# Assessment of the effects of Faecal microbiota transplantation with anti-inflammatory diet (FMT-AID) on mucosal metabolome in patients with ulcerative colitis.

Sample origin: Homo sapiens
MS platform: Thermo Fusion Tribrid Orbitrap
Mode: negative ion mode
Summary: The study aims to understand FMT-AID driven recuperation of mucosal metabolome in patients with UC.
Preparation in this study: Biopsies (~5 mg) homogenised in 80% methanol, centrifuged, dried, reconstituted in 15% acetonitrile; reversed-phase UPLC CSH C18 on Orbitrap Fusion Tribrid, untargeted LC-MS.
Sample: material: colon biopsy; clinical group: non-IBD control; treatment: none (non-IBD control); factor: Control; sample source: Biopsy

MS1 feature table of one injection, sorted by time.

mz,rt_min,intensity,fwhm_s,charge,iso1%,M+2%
815.9232,8.04,2.1e5,5,2,80,-
714.3121,8.04,8.3e4,7,-,-,-
271.1554,8.04,7.7e4,5,-,-,-
189.0769,8.04,3.6e4,12,-,-,-
191.9304,8.04,1.2e4,26,-,-,-
513.3053,8.07,4.5e4,7,-,-,-
164.0353,8.07,2.7e4,19,-,-,-
374.1762,8.07,1.9e4,7,-,-,-
229.1084,8.10,2.1e4,21,-,-,-
196.0252,8.10,1.7e4,24,-,-,-
122.9756,8.10,1.2e4,54,-,-,-
151.0398,8.13,1.6e5,7,-,-,-
462.1926,8.13,1.1e5,12,1,22,-
322.1148,8.13,2.5e4,189,-,-,-
222.9503,8.13,1.7e4,12,-,-,-
174.0561,8.13,1.5e4,7,-,-,-
299.9248,8.13,1.3e4,42,-,-,-
227.0928,8.16,8.3e4,9,-,-,-
425.2204,8.16,8.0e4,7,1,27,-
244.1193,8.19,7.7e4,14,-,-,-
197.0821,8.19,6.8e4,7,-,-,-
175.0976,8.19,3.9e4,10,-,-,-
108.0217,8.19,2.0e4,10,-,-,-
269.1038,8.19,1.9e4,10,-,-,-
236.0931,8.22,7.5e4,14,-,-,-
249.9579,8.22,4.1e4,7,-,-,-
220.9550,8.22,2.3e4,7,-,-,-
127.0764,8.25,1.2e5,17,-,-,-
217.1084,8.25,8.2e4,9,-,-,-
220.0982,8.25,4.1e4,7,-,-,-
181.0507,8.25,2.4e4,10,-,-,-
259.1191,8.25,1.4e4,14,-,-,-
371.0879,8.28,9.5e4,7,-,-,-
333.1117,8.28,7.3e4,10,1,16,75
237.0772,8.28,3.3e4,9,-,-,-
715.4016,8.28,2.7e4,7,-,-,-
270.9919,8.28,2.7e4,10,-,-,-
360.1309,8.28,2.3e4,14,-,-,-
145.0506,8.28,2.3e4,85,-,-,-
198.0409,8.28,1.5e4,24,-,-,-
